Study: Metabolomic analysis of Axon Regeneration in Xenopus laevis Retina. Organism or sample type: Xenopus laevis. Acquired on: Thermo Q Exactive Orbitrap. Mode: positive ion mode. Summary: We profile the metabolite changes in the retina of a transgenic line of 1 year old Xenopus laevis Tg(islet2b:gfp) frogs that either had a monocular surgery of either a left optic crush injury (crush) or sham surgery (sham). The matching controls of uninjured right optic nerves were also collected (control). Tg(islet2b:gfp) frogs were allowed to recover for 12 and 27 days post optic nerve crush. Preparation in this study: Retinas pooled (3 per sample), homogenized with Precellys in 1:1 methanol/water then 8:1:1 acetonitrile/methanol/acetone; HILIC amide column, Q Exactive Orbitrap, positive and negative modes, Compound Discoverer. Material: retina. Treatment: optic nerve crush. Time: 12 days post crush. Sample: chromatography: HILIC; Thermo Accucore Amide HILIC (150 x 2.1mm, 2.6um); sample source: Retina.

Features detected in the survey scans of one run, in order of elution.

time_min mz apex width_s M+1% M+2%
0.32 270.3151 1.7e5 5 - -
0.32 338.2604 1.6e5 5 - -
0.32 158.1539 1.6e5 4 - -
0.32 91.0546 1.6e5 4 - -
0.32 173.0784 1.5e5 4 - -
0.32 255.1565 1.4e5 4 - -
0.32 94.0656 1.4e5 4 - -
0.32 97.0765 1.4e5 3 - -
0.32 208.1178 1.4e5 4 - -
0.32 144.1383 1.3e5 4 - -
0.32 193.1813 1.3e5 5 - -
0.32 101.1078 1.3e5 4 - -
0.32 188.1644 1.3e5 3 - -
0.32 228.2321 1.2e5 4 - -
0.32 202.1801 1.2e5 4 - -
0.32 106.0655 1.2e5 5 - -
0.32 155.1542 1.2e5 5 - -
0.32 116.1437 1.2e5 5 - -
0.32 108.0811 1.2e5 3 - -
0.32 172.1695 1.1e5 4 - -
0.32 150.1277 1.1e5 4 - -
0.32 291.2160 1.1e5 4 - -
0.32 258.2788 1.1e5 5 - -
0.32 729.4175 1.1e5 4 - -
0.34 277.1138 1.2e6 5 19 -
0.34 318.2918 1.1e6 5 24 35
0.34 261.1306 1.1e6 4 11 -
0.34 305.1567 1.1e6 5 13 -
0.34 344.2274 1.0e6 5 16 -
0.34 300.2013 9.2e5 5 11 -
0.34 337.1459 9.2e5 5 22 -
0.34 532.3835 8.2e5 5 33 6
0.34 566.3445 7.7e5 5 - -
0.34 331.2087 7.7e5 4 15 -
0.34 346.3100 7.6e5 5 24 -
0.34 95.0609 6.9e5 3 - -
0.34 349.1828 6.8e5 5 15 -
0.34 620.4358 6.2e5 5 - -
0.34 654.3967 5.4e5 5 36 -
0.34 488.3573 5.3e5 5 33 -
0.34 393.2088 4.9e5 5 - -
0.34 69.0455 4.9e5 3 - -
0.34 522.3184 4.8e5 5 26 32
0.34 326.3777 4.7e5 4 21 -
0.34 493.3128 4.5e5 5 25 -
0.34 328.2325 4.5e5 5 14 -
0.34 371.0918 4.4e5 5 30 -
0.34 313.1981 4.4e5 5 18 -
0.34 81.0454 4.1e5 3 - -
0.34 476.3058 4.0e5 5 - -
0.34 318.2788 4.0e5 5 29 -
0.34 664.4618 3.8e5 5 39 9
0.34 698.4229 3.7e5 5 39 -
0.34 365.1568 3.7e5 3 22 -
0.34 597.3392 3.6e5 4 38 -
0.34 321.1306 3.5e5 3 31 -
0.34 631.3003 3.4e5 4 30 40
0.34 308.2426 3.4e5 5 14 -
0.34 409.1829 3.3e5 4 19 -
0.34 312.2893 3.2e5 3 22 -
0.34 587.2741 3.2e5 4 39 29
0.34 444.3312 3.2e5 5 21 -
0.34 553.3131 3.1e5 4 40 -
0.34 449.2866 3.0e5 4 24 -
0.34 478.2922 3.0e5 5 27 27
0.34 123.0793 3.0e5 4 - -
0.34 437.2350 2.9e5 5 17 -
0.34 611.3741 2.9e5 5 - -
0.34 537.3389 2.9e5 5 39 -
0.34 472.3625 2.8e5 5 22 -
0.34 330.3151 2.8e5 3 - -
0.34 242.2840 2.8e5 5 21 -
0.34 453.2091 2.7e5 3 - -
0.34 527.2739 2.7e5 5 39 31
0.34 342.3363 2.7e5 3 20 -
0.34 348.3256 2.5e5 4 34 -
0.34 372.2586 2.4e5 5 23 -
0.34 571.3001 2.4e5 4 26 27
0.34 212.1491 2.4e5 5 - -
0.34 675.3264 2.4e5 3 40 25
0.34 641.3654 2.4e5 3 49 -
0.34 277.1048 2.4e5 3 - -
0.34 368.4246 2.4e5 5 27 -
0.34 708.4882 2.3e5 5 42 -
0.34 483.2477 2.3e5 5 26 38
0.34 581.3652 2.3e5 5 29 -
0.34 314.3048 2.3e5 5 - -
0.34 543.2479 2.2e5 4 25 29
0.34 387.0866 2.2e5 5 30 -
0.34 685.3916 2.2e5 4 44 -
0.34 366.2917 2.2e5 5 30 39
0.34 132.0032 2.1e5 4 - -
0.34 520.3319 2.1e5 5 - -
0.34 285.3275 2.1e5 4 - -
0.34 509.2871 2.1e5 3 35 -
0.34 405.0528 2.0e5 4 27 39
0.34 87.0922 2.0e5 5 - -
0.34 296.2428 2.0e5 5 - -
0.34 495.0897 2.0e5 4 29 -
0.34 742.4491 1.9e5 5 48 31
0.34 254.2840 1.8e5 3 - -
0.34 506.3235 1.8e5 5 38 31
0.34 121.9746 1.8e5 3 - -
0.34 516.3886 1.8e5 5 - -
0.34 374.3412 1.7e5 5 33 -
0.34 302.2840 1.7e5 4 - -
0.34 312.3621 1.7e5 5 - -
0.34 719.3524 1.7e5 3 - -
0.34 268.2114 1.7e5 5 - -
0.34 625.3913 1.7e5 4 36 -
0.34 336.2738 1.7e5 5 - -
0.34 615.3263 1.6e5 5 33 -
0.34 313.3207 1.6e5 5 - -
0.34 439.2216 1.6e5 4 - -
0.34 146.0188 1.5e5 5 - -
0.34 497.2352 1.5e5 3 - -
0.34 280.2997 1.4e5 3 - -
0.34 90.0919 1.4e5 4 - -
0.34 326.2530 1.4e5 6 - -
0.34 81.9884 1.4e5 5 - -
0.34 389.2567 1.3e5 6 - -
0.34 272.2944 1.3e5 3 - -
0.34 405.2605 1.3e5 4 - -
0.34 425.2867 1.3e5 4 - -
0.34 434.2660 1.3e5 4 - -
0.34 350.1662 1.3e5 5 - -
0.34 271.1514 1.2e5 3 - -
0.34 479.0950 1.2e5 5 - -
0.34 102.0554 1.2e5 5 - -
0.34 186.1851 1.2e5 3 - -
0.34 462.2973 1.2e5 5 44 38
0.34 428.3364 1.2e5 5 - -
0.34 511.0849 1.1e5 5 - -
0.34 414.3360 1.1e5 3 - -
0.34 400.3052 1.1e5 4 - -
0.34 659.3524 1.1e5 5 41 -
0.34 389.2503 1.1e5 4 - -
0.34 71.0821 1.1e5 4 - -
0.34 550.3495 1.1e5 5 - -
0.34 786.4753 1.1e5 5 43 -
0.34 465.2608 1.1e5 4 - -
0.34 340.3207 1.1e5 3 - -
0.34 122.0966 1.1e5 5 - -
0.34 560.4149 1.1e5 5 - -
0.34 703.3786 1.1e5 4 43 -
0.34 71.0737 1.1e5 4 - -
0.34 200.2008 1.0e5 3 - -
0.46 344.2273 1.4e6 4 - -
0.46 388.2533 1.1e6 4 - -
0.46 300.2012 1.1e6 4 11 -
0.46 118.1229 1.1e6 4 - -
0.46 144.9821 1.1e6 4 - -
0.46 576.4096 1.1e6 4 35 -
0.46 346.3099 1.0e6 4 23 -
0.46 331.2086 1.0e6 4 15 -
0.46 102.1281 1.0e6 4 - -
0.46 69.0455 9.8e5 4 - -
0.46 566.3444 9.5e5 4 32 34
0.46 349.1827 9.3e5 4 12 -
0.46 610.3706 9.3e5 4 33 32
0.46 620.4357 8.6e5 4 36 -
0.46 95.0609 8.5e5 4 - -
0.46 228.2684 8.4e5 4 14 -
0.46 488.3573 8.0e5 4 - -
0.46 139.1229 7.9e5 4 8 -
0.46 155.1444 7.8e5 4 - -
0.46 522.3184 7.8e5 4 24 31
0.46 103.0951 7.6e5 4 - -
0.46 432.2795 7.6e5 4 - -
0.46 118.0865 7.3e5 4 - -
0.46 203.1753 7.1e5 4 - -
0.46 196.2058 6.7e5 4 15 -
0.46 313.1980 6.6e5 4 18 -
0.46 81.0453 6.6e5 4 - -
0.46 328.2323 6.3e5 4 13 -
0.46 318.2787 6.3e5 4 21 -
0.46 393.2086 6.2e5 4 15 -
0.46 493.3129 6.0e5 4 28 -
0.46 371.0917 6.0e5 4 25 -
0.46 326.3776 5.9e5 4 28 -
0.46 296.2944 5.5e5 4 18 -
0.46 215.1253 5.5e5 4 - -
0.46 116.1072 5.4e5 4 - -
0.46 365.1568 5.3e5 4 15 -
0.46 182.1902 5.3e5 4 - -
0.46 240.1802 5.2e5 4 - -
0.46 119.1181 5.1e5 4 - -
0.46 698.4229 5.0e5 4 40 26
0.46 270.2789 5.0e5 4 - -
0.46 308.2426 4.9e5 4 - -
0.46 312.2892 4.8e5 4 13 -
0.46 409.1828 4.8e5 4 - -
0.46 321.1306 4.8e5 4 34 -
0.46 90.9772 4.7e5 4 - -
0.46 146.9802 4.7e5 4 - -
0.46 212.1490 4.7e5 4 - -
0.46 123.0792 4.6e5 4 - -
0.46 597.3392 4.6e5 4 31 -
0.46 130.1590 4.6e5 4 - -
0.46 195.1226 4.5e5 4 - -
0.46 587.2740 4.3e5 4 26 38
0.46 527.2739 4.3e5 4 27 25
0.46 342.3363 4.3e5 4 - -
0.46 631.3000 4.2e5 4 34 34
0.46 141.1385 4.2e5 4 - -
0.46 553.3130 4.1e5 4 30 -
0.46 537.3389 4.0e5 4 30 -
0.46 348.3256 4.0e5 4 24 19
0.46 478.2921 4.0e5 4 28 37
0.46 437.2349 4.0e5 4 - -
0.46 314.3049 3.9e5 4 - -
0.46 444.3312 3.9e5 4 25 -
0.46 251.1851 3.9e5 4 - -
0.46 160.1331 3.8e5 4 - -
0.46 233.0784 3.7e5 4 - -
0.46 301.0749 3.7e5 4 - -
0.46 132.0032 3.7e5 4 - -
0.46 472.3624 3.7e5 4 21 -
0.46 114.1279 3.6e5 4 - -
0.46 330.3150 3.6e5 4 26 -
0.46 242.2839 3.6e5 4 26 -
0.46 127.1231 3.6e5 4 - -
0.46 708.4882 3.5e5 4 41 -
0.46 449.2865 3.5e5 4 28 -
0.46 453.2090 3.5e5 4 21 -
0.46 372.2585 3.4e5 4 - -
0.46 100.1125 3.4e5 4 - -
0.46 173.0783 3.4e5 4 - -
0.46 368.4245 3.4e5 4 30 -
0.46 641.3654 3.4e5 4 37 -
0.46 277.1048 3.3e5 4 - -
0.46 483.2477 3.3e5 4 23 31
0.46 366.2916 3.3e5 4 24 32
0.46 675.3262 3.2e5 4 33 27
0.46 387.0865 3.1e5 4 28 -
0.46 543.2479 3.1e5 4 21 -
0.46 296.2427 3.1e5 4 - -
0.46 89.1160 3.0e5 4 - -
0.46 374.3412 3.0e5 4 20 -
0.46 313.3207 3.0e5 4 24 -
0.46 571.2999 3.0e5 4 28 -
0.46 520.3319 2.9e5 4 - -
0.46 581.3649 2.9e5 4 29 -
0.46 302.2840 2.9e5 4 - -
0.46 336.2738 2.8e5 4 3 -
0.46 506.3236 2.8e5 4 35 -
0.46 655.4001 2.8e5 4 - -
0.46 254.2839 2.8e5 4 - -
0.46 685.3918 2.7e5 4 31 -
0.46 91.0546 2.7e5 4 - -
0.46 208.1178 2.7e5 4 - -
0.46 121.9746 2.7e5 4 - -
0.46 338.2603 2.7e5 4 - -
0.46 742.4490 2.6e5 4 - -
0.46 495.0897 2.6e5 4 28 -
0.46 111.0919 2.6e5 4 - -
0.46 615.3261 2.5e5 4 28 34
0.46 509.2868 2.4e5 4 25 -
0.46 405.0526 2.4e5 4 36 37
0.46 153.1385 2.4e5 4 - -
0.46 158.1538 2.4e5 4 - -
0.46 312.3620 2.4e5 4 - -
0.46 270.3151 2.4e5 4 - -
0.46 350.1663 2.3e5 4 - -
0.46 155.1541 2.3e5 4 - -
0.46 481.2612 2.2e5 4 - -
0.46 255.1564 2.2e5 4 - -
0.46 94.0656 2.2e5 5 - -
0.46 101.1078 2.2e5 4 - -
0.46 90.0918 2.2e5 4 - -
0.46 97.0765 2.1e5 4 - -
0.46 129.1387 2.1e5 4 - -
0.46 172.1695 2.1e5 5 - -
0.46 625.3912 2.1e5 4 - -
0.46 239.1487 2.1e5 4 - -
0.46 268.2113 2.0e5 4 - -
0.46 193.1812 2.0e5 6 - -
0.46 428.3363 2.0e5 4 - -
0.46 108.0811 2.0e5 7 - -
0.46 719.3521 2.0e5 4 46 -
0.46 405.2606 2.0e5 4 - -
0.46 516.3885 2.0e5 4 34 -
0.46 150.1277 1.9e5 4 - -
0.46 285.3276 1.9e5 4 - -
0.46 497.2351 1.9e5 4 - -
0.46 116.1436 1.9e5 6 - -
0.46 656.3929 1.9e5 4 34 -
0.46 416.2844 1.8e5 5 - -
0.46 258.2786 1.8e5 4 - -
0.46 786.4754 1.8e5 4 - -
0.46 81.9884 1.8e5 7 - -
0.46 479.0948 1.8e5 4 - -
0.46 144.1382 1.7e5 5 - -
0.46 106.0654 1.7e5 6 - -
0.46 659.3523 1.7e5 4 34 -
0.46 347.1303 1.7e5 4 - -
0.46 280.2996 1.7e5 4 - -
0.46 186.1851 1.7e5 4 - -
0.46 228.2320 1.7e5 4 - -
0.46 425.2865 1.7e5 4 - -
0.46 329.1930 1.7e5 4 - -
0.46 202.1800 1.7e5 5 - -
0.46 285.2899 1.7e5 4 - -
0.46 326.2530 1.7e5 4 - -
0.46 550.3497 1.7e5 4 - -
0.46 752.5145 1.6e5 4 44 -
0.46 271.1513 1.6e5 5 - -
0.46 368.3517 1.6e5 7 - -
0.46 462.2973 1.6e5 4 42 -
0.46 174.1852 1.5e5 5 - -
0.46 340.3207 1.5e5 5 - -
0.46 174.1488 1.5e5 4 - -
0.46 564.3580 1.5e5 4 - -
0.46 240.9668 1.5e5 7 - -
0.46 71.0821 1.5e5 4 - -
0.46 439.2213 1.4e5 4 - -
0.46 242.2475 1.4e5 7 - -
0.46 434.2661 1.4e5 4 - -
0.46 763.3787 1.4e5 4 - -
0.46 97.0401 1.4e5 6 - -
0.46 511.0844 1.4e5 4 - -
0.46 465.2608 1.4e5 5 - -
0.46 400.3049 1.3e5 4 - -
0.46 102.0554 1.3e5 4 - -
0.46 272.2943 1.3e5 6 - -
0.46 148.0967 1.3e5 6 - -
0.46 389.2503 1.3e5 4 - -
0.46 141.1022 1.3e5 7 - -
0.46 525.2873 1.3e5 4 - -
0.46 560.4145 1.3e5 5 - -
0.46 120.0809 1.3e5 6 - -
0.46 250.2011 1.3e5 4 - -
0.46 499.2214 1.3e5 4 - -
0.46 303.1412 1.3e5 4 - -
0.46 669.4174 1.3e5 4 - -
0.46 541.2612 1.3e5 4 - -
0.46 299.3059 1.3e5 4 - -
0.46 117.1024 1.3e5 6 - -
0.46 354.2844 1.3e5 4 - -
0.46 136.1121 1.2e5 8 - -
0.46 391.1931 1.2e5 4 - -
0.46 414.3359 1.2e5 7 - -
0.46 115.1232 1.2e5 4 - -
0.46 226.9513 1.2e5 6 - -
0.46 214.2163 1.2e5 6 - -
0.46 477.3088 1.1e5 4 - -
0.46 130.1226 1.1e5 7 - -
0.46 703.3784 1.1e5 4 - -
0.46 328.3205 1.1e5 6 - -
0.46 222.1697 1.1e5 4 - -
0.46 557.1784 1.1e5 4 - -
0.46 183.1622 1.0e5 4 - -
0.46 99.0921 1.0e5 6 - -
0.55 217.1045 9.9e5 5 9 -
0.55 282.3152 9.8e5 4 18 -
0.55 132.1019 6.3e5 4 - -
0.55 144.9821 3.9e5 4 - -
0.55 155.1444 3.1e5 5 - -
0.55 147.1208 2.7e5 4 - -
0.55 116.1072 2.4e5 4 - -
0.55 296.2944 2.3e5 4 - -
0.55 119.1181 2.1e5 4 - -
0.55 146.9802 1.9e5 4 - -
0.55 233.0784 1.6e5 4 - -
0.55 277.1047 1.6e5 4 - -
0.55 160.1331 1.6e5 4 - -
0.55 342.3363 1.4e5 4 - -
0.55 301.0748 1.3e5 5 - -
0.55 274.1703 1.2e5 4 - -
0.55 255.1564 1.1e5 4 - -
0.57 105.0426 1.2e6 7 - -
0.57 132.0032 1.2e5 4 - -
0.66 102.1281 1.2e6 6 - -
0.66 69.0454 9.8e5 6 - -
0.66 95.0608 7.2e5 9 - -
0.66 103.0951 6.5e5 6 - -
0.66 587.2740 5.6e5 14 - -
0.66 81.0453 5.4e5 9 - -
0.66 87.0922 4.1e5 4 - -
0.66 106.0460 3.5e5 13 - -
0.66 625.3913 3.2e5 14 38 -
0.66 516.3886 2.6e5 8 42 -
0.66 101.1078 2.6e5 6 - -
0.66 81.9884 2.4e5 16 - -
0.66 71.0736 2.2e5 17 - -
0.66 97.0765 2.1e5 9 - -
0.66 347.1302 2.1e5 6 - -
0.66 94.0656 2.0e5 4 - -
0.66 85.0766 1.9e5 6 - -
0.66 102.0553 1.8e5 6 - -
0.66 477.3091 1.8e5 14 - -
0.66 416.2846 1.8e5 13 - -
0.66 121.0163 1.6e5 5 - -
0.66 90.0918 1.6e5 8 - -
0.66 465.2608 1.5e5 14 - -
0.66 297.2978 1.4e5 4 - -
0.66 460.2754 1.3e5 6 - -
0.66 380.2131 1.3e5 5 - -
0.66 604.4409 1.0e5 8 - -
0.67 654.3968 9.1e5 14 - -
